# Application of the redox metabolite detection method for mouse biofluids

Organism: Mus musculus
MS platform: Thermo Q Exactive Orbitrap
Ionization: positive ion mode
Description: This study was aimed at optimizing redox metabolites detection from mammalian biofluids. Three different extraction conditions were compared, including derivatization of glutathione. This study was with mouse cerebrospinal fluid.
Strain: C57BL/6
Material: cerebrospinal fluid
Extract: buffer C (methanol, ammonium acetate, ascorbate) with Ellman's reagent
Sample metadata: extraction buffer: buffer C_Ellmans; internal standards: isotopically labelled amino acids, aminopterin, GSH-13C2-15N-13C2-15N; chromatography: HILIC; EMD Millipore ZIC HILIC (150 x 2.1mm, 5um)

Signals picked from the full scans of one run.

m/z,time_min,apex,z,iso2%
446.053,8.00,3.6e4,-,-
138.091,8.00,3.2e4,-,-
179.040,8.00,3.1e4,-,-
100.039,8.00,2.6e4,-,-
288.253,8.00,2.1e4,-,-
190.034,8.03,1.0e5,-,-
211.019,8.03,8.3e4,-,-
166.053,8.03,8.0e4,-,-
146.118,8.03,5.8e4,-,-
717.060,8.03,4.4e4,-,-
535.264,8.03,3.5e4,-,-
285.047,8.03,2.8e4,-,-
155.045,8.03,2.8e4,-,-
111.008,8.03,2.5e4,-,-
157.086,8.03,2.2e4,-,-
293.174,8.03,1.8e4,-,-
713.066,8.05,1.1e5,-,-
225.071,8.05,9.9e4,-,-
319.005,8.05,9.7e4,-,-
156.984,8.05,4.6e4,-,-
709.072,8.05,4.5e4,-,-
336.053,8.05,3.6e4,-,-
197.089,8.05,3.5e4,-,-
141.006,8.05,3.4e4,-,-
719.056,8.05,3.2e4,-,-
340.267,8.05,2.9e4,-,-
284.982,8.05,2.7e4,-,-
244.118,8.05,2.7e4,-,-
448.050,8.05,2.6e4,-,-
139.075,8.05,2.5e4,-,-
184.030,8.05,2.0e4,-,-
158.981,8.05,1.8e4,-,-
115.957,8.08,2.8e4,-,-
207.061,8.08,2.0e4,-,-
338.050,8.10,5.6e4,-,-
198.010,8.10,4.0e4,-,-
177.043,8.10,3.0e4,-,-
283.050,8.10,2.6e4,-,-
200.008,8.10,2.1e4,-,-
501.053,8.10,2.0e4,-,-
196.105,8.10,1.7e4,-,-
711.068,8.13,8.1e4,-,-
715.063,8.13,7.3e4,-,-
366.976,8.13,5.7e4,-,-
80.948,8.13,5.0e4,-,-
155.118,8.13,4.9e4,-,-
217.082,8.13,4.9e4,-,-
173.092,8.13,4.6e4,-,-
247.092,8.13,4.0e4,-,-
263.000,8.13,3.5e4,-,-
342.044,8.13,3.1e4,-,-
185.092,8.13,3.0e4,-,-
202.035,8.13,2.8e4,-,-
127.050,8.13,2.6e4,-,-
144.102,8.13,2.5e4,-,-
464.143,8.13,2.4e4,-,-
212.164,8.13,2.4e4,-,-
142.086,8.13,2.2e4,-,-
126.091,8.13,2.2e4,-,-
111.117,8.13,2.2e4,-,-
210.112,8.13,2.1e4,-,-
480.234,8.13,2.0e4,-,-
91.054,8.13,1.9e4,-,-
203.139,8.15,5.7e4,-,-
182.033,8.15,3.9e4,-,-
279.118,8.15,3.8e4,-,-
395.017,8.15,3.6e4,-,-
252.159,8.15,3.5e4,-,-
285.200,8.15,2.7e4,-,-
425.287,8.15,2.6e4,-,-
405.299,8.15,2.0e4,-,-
365.173,8.18,6.0e4,-,-
144.029,8.18,4.7e4,-,-
162.099,8.18,3.9e4,-,-
153.127,8.18,3.1e4,-,-
188.129,8.18,2.3e4,-,-
752.513,8.18,2.3e4,-,-
592.936,8.20,6.6e4,-,-
445.119,8.20,2.5e4,-,-
658.509,8.20,2.2e4,-,-
251.033,8.20,2.1e4,-,-
168.077,8.20,1.7e4,-,-
181.008,8.23,9.5e4,-,-
164.128,8.23,2.0e4,-,-
162.998,8.25,4.4e4,-,-
185.159,8.25,4.2e4,-,-
582.988,8.25,4.2e4,-,-
259.092,8.25,4.1e4,-,-
197.153,8.25,3.3e4,-,-
294.956,8.25,3.2e4,-,-
180.110,8.25,2.7e4,-,-
170.117,8.25,2.6e4,-,-
191.128,8.25,2.5e4,-,-
288.253,8.25,2.4e4,-,-
157.122,8.25,2.3e4,-,-
123.080,8.25,2.3e4,-,-
227.200,8.25,2.3e4,-,-
489.360,8.25,2.0e4,-,-
600.467,8.25,2.0e4,-,-
277.237,8.25,1.9e4,-,-
169.086,8.25,1.8e4,-,-
175.043,8.28,6.5e4,-,-
169.133,8.28,4.3e4,-,-
300.165,8.28,3.4e4,-,-
247.226,8.28,2.6e4,-,-
87.092,8.28,2.5e4,-,-
252.123,8.28,2.3e4,-,-
180.102,8.28,2.1e4,-,-
158.190,8.28,2.0e4,-,-
189.985,8.30,3.4e4,-,-
193.122,8.30,2.7e4,-,-
194.154,8.30,2.3e4,-,-
273.253,8.30,2.1e4,-,-
372.065,8.33,5.3e4,-,-
160.120,8.33,3.5e4,-,-
309.227,8.33,3.2e4,-,-
122.096,8.33,2.7e4,-,-
539.162,8.33,2.1e4,-,-
151.075,8.33,2.1e4,-,-
319.078,8.33,1.9e4,-,-
164.067,8.35,9.8e4,-,-
553.015,8.35,4.6e4,-,-
243.965,8.38,4.8e4,-,-
127.112,8.38,3.0e4,-,-
279.180,8.38,2.4e4,-,-
144.175,8.38,2.3e4,-,-
361.222,8.38,2.1e4,-,-
236.014,8.40,5.9e4,-,-
358.980,8.40,5.8e4,-,-
262.128,8.40,5.2e4,-,-
406.131,8.40,4.7e4,-,-
154.134,8.40,4.5e4,-,-
169.122,8.40,3.5e4,-,-
621.438,8.40,3.4e4,-,-
355.284,8.40,3.4e4,-,-
312.362,8.40,3.1e4,-,-
230.113,8.40,3.1e4,-,-
364.342,8.40,3.0e4,-,-
425.364,8.40,2.8e4,-,-
336.105,8.40,2.8e4,-,-
449.293,8.40,2.7e4,-,-
254.175,8.40,2.0e4,-,-
476.394,8.43,1.0e5,-,-
465.376,8.43,5.9e4,-,-
186.160,8.43,5.7e4,-,-
233.063,8.43,4.3e4,-,-
557.245,8.43,4.2e4,-,-
626.977,8.43,4.1e4,-,-
208.191,8.43,3.5e4,-,-
577.413,8.43,3.1e4,-,-
224.083,8.43,2.8e4,-,-
160.181,8.43,2.8e4,-,-
444.404,8.43,2.1e4,-,-
189.123,8.43,2.1e4,-,-
358.200,8.43,2.1e4,-,-
305.303,8.43,2.0e4,-,-
167.081,8.43,2.0e4,-,-
136.076,8.43,1.8e4,-,-
139.018,8.45,7.9e4,-,-
435.300,8.45,5.7e4,-,-
488.300,8.45,4.9e4,-,-
471.105,8.45,3.9e4,-,-
405.299,8.45,2.9e4,-,-
234.148,8.45,2.7e4,-,-
448.990,8.45,2.6e4,-,-
125.107,8.45,2.6e4,-,-
217.107,8.45,2.5e4,-,-
270.982,8.45,2.3e4,-,-
230.175,8.45,2.3e4,-,-
238.180,8.45,2.3e4,-,-
91.054,8.45,2.1e4,-,-
170.129,8.45,1.8e4,-,-
128.953,8.48,6.4e4,-,-
174.087,8.48,4.2e4,-,-
226.097,8.48,3.0e4,-,-
444.308,8.48,2.1e4,-,-
314.084,8.50,4.7e4,-,-
476.321,8.50,3.5e4,-,-
185.117,8.50,2.2e4,-,-
169.086,8.50,1.9e4,-,-
147.076,8.50,1.9e4,-,-
156.987,8.53,1.0e5,-,-
141.051,8.53,6.5e4,-,-
241.129,8.53,4.2e4,-,-
203.223,8.53,3.6e4,-,-
336.016,8.53,3.6e4,-,-
100.024,8.53,2.5e4,-,-
238.092,8.53,2.3e4,-,-
181.122,8.53,2.2e4,-,-
333.299,8.53,2.1e4,-,-
248.112,8.55,7.4e4,-,-
250.050,8.55,6.9e4,-,-
231.058,8.55,6.6e4,-,-
477.397,8.55,2.7e4,-,-
172.141,8.55,2.6e4,-,-
326.377,8.55,2.3e4,-,-
493.349,8.58,7.1e4,-,-
144.987,8.58,6.2e4,-,-
225.048,8.58,3.2e4,-,-
235.080,8.58,2.5e4,-,-
220.133,8.58,2.5e4,-,-
210.112,8.58,2.0e4,-,-
229.043,8.60,4.4e4,-,-
278.268,8.60,2.8e4,-,-
759.219,8.60,2.5e4,-,-
314.146,8.60,2.3e4,-,-
354.076,8.63,6.2e4,-,-
264.076,8.63,5.0e4,-,-
213.048,8.63,3.7e4,-,-
180.978,8.63,3.6e4,-,-
233.076,8.63,3.2e4,-,-
131.118,8.63,3.2e4,-,-
279.047,8.63,3.1e4,-,-
131.085,8.63,2.1e4,-,-
255.058,8.66,4.3e4,-,-
181.028,8.66,4.0e4,-,-
193.008,8.66,3.9e4,-,-
196.980,8.66,3.6e4,-,-
653.252,8.66,3.0e4,-,-
128.071,8.66,2.9e4,-,-
168.138,8.66,2.3e4,-,-
247.140,8.66,2.3e4,-,-
348.068,8.66,2.3e4,-,-
445.118,8.66,2.2e4,-,-
120.044,8.68,8.9e4,-,-
191.102,8.68,6.6e4,-,-
165.051,8.68,6.5e4,-,-
495.074,8.68,3.5e4,-,-
122.060,8.68,2.6e4,-,-
483.407,8.68,2.6e4,-,-
350.038,8.68,2.5e4,-,-
175.112,8.68,2.4e4,-,-
429.963,8.71,4.6e4,-,-
125.038,8.71,3.1e4,-,-
142.035,8.71,2.3e4,-,-
306.029,8.73,1.0e5,-,-
652.249,8.73,8.4e4,-,-
140.002,8.73,4.7e4,-,-
275.257,8.73,3.4e4,-,-
301.074,8.73,3.2e4,-,-
425.027,8.73,2.5e4,-,-
185.153,8.73,2.3e4,-,-
261.120,8.76,8.6e4,-,-
176.080,8.76,6.9e4,-,-
110.290,8.76,6.7e4,-,-
351.158,8.76,6.0e4,-,-
390.105,8.76,5.6e4,-,-
74.098,8.76,5.6e4,-,-
385.003,8.76,5.5e4,-,-
440.916,8.76,5.4e4,-,-
386.145,8.76,5.2e4,-,-
178.058,8.76,4.7e4,-,-
176.091,8.76,4.0e4,-,-
407.075,8.76,3.7e4,-,-
233.174,8.76,3.7e4,-,-
87.092,8.76,3.6e4,-,-
115.075,8.76,3.5e4,-,-
143.039,8.76,3.0e4,-,-
332.998,8.76,3.0e4,-,-
117.138,8.76,2.8e4,-,-
306.300,8.76,2.8e4,-,-
280.162,8.76,2.4e4,-,-
189.037,8.78,6.5e4,-,-
165.080,8.78,5.9e4,-,-
101.107,8.78,5.1e4,-,-
403.014,8.78,4.0e4,-,-
82.014,8.78,3.9e4,-,-
191.110,8.78,3.9e4,-,-
225.196,8.78,3.8e4,-,-
150.128,8.78,3.6e4,-,-
420.091,8.78,3.4e4,-,-
109.101,8.78,3.3e4,-,-
612.181,8.78,3.2e4,-,-
448.349,8.78,3.1e4,-,-
124.024,8.78,3.1e4,-,-
170.165,8.78,2.9e4,-,-
159.149,8.78,2.9e4,-,-
220.182,8.78,2.8e4,-,-
124.041,8.78,2.2e4,-,-
107.065,8.81,6.6e4,-,-
322.999,8.81,6.4e4,-,-
293.010,8.81,2.3e4,-,-
435.012,8.83,6.5e4,-,-
236.977,8.83,5.3e4,-,-
335.094,8.83,4.3e4,-,-
345.056,8.83,3.3e4,-,-
153.127,8.83,2.3e4,-,-
571.081,8.86,8.9e4,-,-
521.381,8.86,8.5e4,-,-
395.049,8.86,7.8e4,-,-
157.074,8.86,6.9e4,-,-
78.067,8.86,6.2e4,-,-
419.016,8.86,6.1e4,-,-
121.069,8.86,5.6e4,-,-
412.999,8.86,5.6e4,-,-
167.092,8.86,4.9e4,-,-
184.181,8.86,3.8e4,-,-
219.026,8.86,3.6e4,-,-
577.412,8.86,3.5e4,-,-
235.080,8.86,3.4e4,-,-
233.063,8.86,2.4e4,-,-
134.081,8.88,9.9e4,-,-
397.021,8.88,8.9e4,-,-
86.060,8.88,8.4e4,-,-
418.009,8.88,7.3e4,-,-
132.117,8.88,6.7e4,-,-
301.998,8.88,6.4e4,-,-
380.972,8.88,6.4e4,-,-
684.200,8.88,5.8e4,1,-
246.000,8.88,5.7e4,-,-
405.020,8.88,5.7e4,-,-
235.969,8.88,5.5e4,-,-
117.076,8.88,5.4e4,-,-
555.103,8.88,4.5e4,-,-
281.012,8.88,4.4e4,-,-
588.446,8.88,4.2e4,-,-
133.083,8.88,4.0e4,-,-
549.412,8.88,3.7e4,-,-
208.081,8.88,3.7e4,-,-
122.096,8.88,2.9e4,-,-
358.071,8.88,2.8e4,-,-
132.069,8.91,8.2e4,-,-
132.085,8.91,3.9e4,-,-
572.046,8.91,3.1e4,-,-
263.002,8.93,8.9e4,-,-
265.085,8.93,7.7e4,-,-
381.118,8.93,7.5e4,-,-
278.086,8.93,6.3e4,-,-
581.052,8.93,5.9e4,-,-
465.047,8.93,5.3e4,-,-
238.092,8.93,5.0e4,-,-
580.044,8.93,4.1e4,-,-
155.045,8.93,3.7e4,-,-
178.071,8.93,3.6e4,-,-
154.086,8.93,2.3e4,-,-
389.011,8.95,8.9e4,-,-
434.934,8.95,5.7e4,-,-
167.154,8.95,5.6e4,-,-
259.128,8.95,5.3e4,-,-
474.004,8.95,3.9e4,-,-
158.081,8.95,3.7e4,-,-
365.088,8.95,3.2e4,-,-
186.185,8.95,2.5e4,-,-
255.145,8.98,9.7e4,-,-
198.097,8.98,8.9e4,-,-
98.984,8.98,6.2e4,-,-
291.068,8.98,4.6e4,-,-
398.049,8.98,3.1e4,-,-
125.096,8.98,3.0e4,-,-
160.120,8.98,2.8e4,-,-
197.153,8.98,2.3e4,-,-
282.063,9.00,5.1e4,-,-
128.034,9.00,4.6e4,-,-
383.117,9.00,4.5e4,-,-
476.990,9.00,3.0e4,-,-
292.972,9.03,7.1e4,-,-
199.096,9.03,4.5e4,-,-
266.087,9.03,4.3e4,-,-
226.159,9.03,3.6e4,-,-
286.044,9.03,3.5e4,-,-
278.995,9.05,6.6e4,-,-
206.066,9.05,6.4e4,-,-
747.119,9.05,5.9e4,-,-
323.518,9.05,4.4e4,-,-
738.133,9.05,4.3e4,-,-
201.050,9.05,3.9e4,-,-
116.107,9.05,3.3e4,-,-
394.078,9.08,1.0e5,-,-
288.021,9.08,8.0e4,-,-
751.063,9.08,7.9e4,-,-
645.033,9.08,6.9e4,-,-
272.043,9.08,6.6e4,-,-
566.060,9.08,6.2e4,-,-
379.532,9.08,5.6e4,-,-
553.998,9.08,4.3e4,-,-
486.071,9.10,8.2e4,-,-
467.548,9.10,8.0e4,-,-
735.088,9.10,7.6e4,-,-
324.092,9.10,6.4e4,-,-
411.032,9.10,6.2e4,-,-
430.064,9.10,6.0e4,-,-
401.010,9.10,5.3e4,-,-
413.037,9.10,5.3e4,-,-
219.047,9.10,5.1e4,-,-
300.539,9.10,5.0e4,-,-
101.060,9.10,4.7e4,-,-
499.047,9.10,4.5e4,-,-
179.064,9.10,4.1e4,-,-
139.112,9.10,4.1e4,-,-
468.389,9.10,3.6e4,-,-
464.052,9.10,3.6e4,-,-
424.052,9.10,3.3e4,-,-
164.055,9.10,2.9e4,-,-
380.030,9.13,9.4e4,-,-
276.039,9.13,7.6e4,-,-
258.519,9.13,6.4e4,-,-
97.028,9.13,6.2e4,-,-
507.035,9.13,5.6e4,-,-
421.321,9.13,5.3e4,-,-
279.002,9.13,4.5e4,-,-
